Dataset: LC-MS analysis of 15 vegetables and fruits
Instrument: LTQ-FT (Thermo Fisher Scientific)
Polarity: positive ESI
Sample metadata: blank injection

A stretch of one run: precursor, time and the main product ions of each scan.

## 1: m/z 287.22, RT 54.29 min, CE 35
#1 269.09; I=100
#2 246.01; I=20
#3 251.17; I=18
#4 255.10; I=16
#5 174.92; I=11
#6 225.12; I=10
#7 245.12; I=7
#8 177.11; I=7
#9 229.27; I=6
#10 122.95; I=5
#11 98.76; I=5
#12 190.80; I=5
#13 243.23; I=5
#14 230.88; I=5
#15 214.97; I=4
#16 148.96; I=4
#17 264.49; I=4
#18 95.03; I=4
#19 108.98; I=4
#20 263.78; I=3
#21 160.94; I=3
#22 227.22; I=3
#23 171.84; I=3
#24 241.24; I=3
#25 223.08; I=3
#26 259.36; I=3
#27 218.87; I=3
#28 163.02; I=3
#29 273.01; I=3
#30 173.59; I=2
#31 120.91; I=2
#32 186.65; I=2
#33 136.86; I=2
#34 171.19; I=2
#35 252.25; I=2
#36 187.26; I=2

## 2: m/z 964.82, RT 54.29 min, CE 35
#1 965.21; I=100
#2 917.10; I=65
#3 788.97; I=56
#4 876.45; I=54
#5 946.51; I=50
#6 435.30; I=29
#7 962.98; I=25

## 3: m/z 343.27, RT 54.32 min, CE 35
#1 325.25; I=100
#2 301.85; I=4
#3 307.23; I=3
#4 326.20; I=2
#5 183.13; I=1
#6 299.11; I=1

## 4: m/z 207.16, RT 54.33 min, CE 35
#1 151.00; I=100
#2 132.95; I=52
#3 144.94; I=33
#4 88.91; I=19
#5 189.01; I=15
#6 165.89; I=9
#7 165.07; I=6
#8 178.90; I=5
#9 160.86; I=3
#10 106.98; I=3
#11 166.88; I=2
#12 100.92; I=2
#13 186.16; I=2
#14 149.07; I=2
#15 163.03; I=2
#16 183.63; I=1
#17 189.76; I=1
#18 136.96; I=1
#19 192.81; I=1
#20 96.95; I=1
#21 94.83; I=1
#22 118.92; I=1

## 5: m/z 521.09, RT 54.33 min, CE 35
#1 345.04; I=100
#2 503.09; I=5
#3 503.90; I=2
#4 330.11; I=1
#5 255.09; I=1
#6 254.03; I=1
#7 445.69; I=1
#8 345.95; I=1

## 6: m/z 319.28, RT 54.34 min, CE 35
#1 178.97; I=100
#2 301.08; I=72
#3 277.81; I=36
#4 116.95; I=23
#5 273.09; I=19
#6 140.76; I=19
#7 302.19; I=17
#8 276.17; I=15
#9 259.18; I=15
#10 309.75; I=13
#11 122.89; I=13
#12 139.12; I=10
#13 283.27; I=9
#14 290.04; I=9
#15 198.38; I=9
#16 226.85; I=8
#17 278.88; I=8
#18 195.04; I=8
#19 200.99; I=8
#20 245.07; I=7
#21 257.24; I=7
#22 133.05; I=7
#23 298.38; I=7
#24 241.96; I=6
#25 275.43; I=6
#26 150.98; I=6
#27 212.92; I=6
#28 202.59; I=6
#29 290.85; I=6
#30 261.08; I=5
#31 256.60; I=5
#32 199.05; I=5
#33 223.00; I=5
#34 308.13; I=4
#35 100.82; I=4
#36 206.86; I=4

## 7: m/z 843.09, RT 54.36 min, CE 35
#1 745.44; I=100
#2 746.56; I=62
#3 825.37; I=59
#4 824.73; I=57
#5 309.25; I=45
#6 740.19; I=41
#7 816.34; I=41
#8 763.74; I=34
#9 587.03; I=26
#10 579.37; I=13
#11 264.90; I=12

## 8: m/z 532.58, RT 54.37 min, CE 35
#1 282.35; I=100
#2 515.24; I=59
#3 283.44; I=25
#4 532.65; I=15
#5 487.21; I=8
#6 226.96; I=8
#7 328.21; I=7
#8 307.96; I=7
#9 463.08; I=6
#10 497.24; I=6
#11 484.98; I=6
#12 491.40; I=6
#13 492.16; I=6
#14 468.98; I=5
#15 187.21; I=5
#16 309.60; I=5
#17 482.67; I=5
#18 470.91; I=5
#19 420.07; I=4
#20 472.57; I=3
#21 488.32; I=3
#22 225.09; I=3
#23 269.21; I=3
#24 276.87; I=2
#25 529.12; I=2
#26 372.17; I=2
#27 513.11; I=2
#28 511.82; I=2
#29 387.19; I=2
#30 486.37; I=2

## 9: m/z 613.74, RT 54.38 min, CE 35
#1 349.34; I=100
#2 455.03; I=96
#3 306.35; I=88
#4 613.68; I=73
#5 567.83; I=54
#6 309.06; I=50
#7 596.19; I=45
#8 344.04; I=44
#9 586.83; I=38
#10 506.79; I=36
#11 605.20; I=31
#12 531.91; I=31
#13 314.96; I=28
#14 307.30; I=24
#15 511.49; I=22
#16 593.47; I=22
#17 516.81; I=20
#18 223.25; I=19
#19 356.08; I=18
#20 500.19; I=17
#21 371.31; I=17
#22 429.07; I=16
#23 515.69; I=15
#24 391.34; I=14
#25 445.40; I=14
#26 570.69; I=13
#27 471.32; I=13
#28 611.86; I=12
#29 415.34; I=10
#30 334.33; I=9

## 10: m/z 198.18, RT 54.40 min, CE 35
#1 96.86; I=100
#2 82.84; I=73
#3 106.89; I=49
#4 80.97; I=48
#5 68.90; I=48
#6 94.87; I=42
#7 120.88; I=37
#8 113.94; I=36
#9 111.00; I=35
#10 92.95; I=34
#11 99.97; I=33
#12 127.95; I=31
#13 78.88; I=21
#14 180.04; I=21
#15 85.97; I=19
#16 109.04; I=15
#17 70.88; I=15
#18 66.86; I=14
#19 163.04; I=13
#20 124.91; I=13
#21 156.02; I=12
#22 135.01; I=12
#23 71.95; I=11
#24 110.29; I=11
#25 85.02; I=11
#26 138.97; I=9
#27 142.00; I=8
#28 181.03; I=7
#29 83.89; I=7
#30 122.95; I=5
#31 69.98; I=5
#32 123.96; I=4
#33 138.05; I=4
#34 137.14; I=4
#35 81.84; I=4
#36 170.20; I=4

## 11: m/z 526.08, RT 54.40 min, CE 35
#1 509.25; I=100
#2 327.15; I=55
#3 366.95; I=44
#4 385.29; I=40
#5 516.83; I=39
#6 507.49; I=35
#7 505.37; I=24
#8 332.36; I=23
#9 508.25; I=22
#10 497.55; I=22
#11 226.09; I=22
#12 455.32; I=20
#13 471.50; I=19
#14 368.95; I=18
#15 525.77; I=18
#16 438.32; I=17
#17 397.02; I=15
#18 283.38; I=14
#19 220.78; I=14
#20 498.57; I=13
#21 187.02; I=13
#22 307.07; I=12
#23 175.17; I=12
#24 481.48; I=11
#25 486.61; I=11
#26 440.57; I=10
#27 375.89; I=10
#28 495.29; I=10
#29 401.29; I=8
#30 477.65; I=8
#31 274.08; I=8
#32 233.28; I=8
#33 213.65; I=8
#34 310.23; I=7
#35 215.33; I=7
#36 371.20; I=6

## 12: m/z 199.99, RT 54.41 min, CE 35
#1 158.78; I=100
#2 181.93; I=8
#3 82.93; I=3
#4 111.91; I=2
#5 96.99; I=2
#6 98.14; I=2
#7 93.99; I=2
#8 122.00; I=2
#9 83.95; I=2
#10 176.71; I=2
#11 95.03; I=2
#12 84.88; I=2
#13 107.97; I=2
#14 67.90; I=1
#15 110.81; I=1
#16 69.89; I=1
#17 71.94; I=1
#18 109.94; I=1
#19 99.84; I=1
#20 191.34; I=1
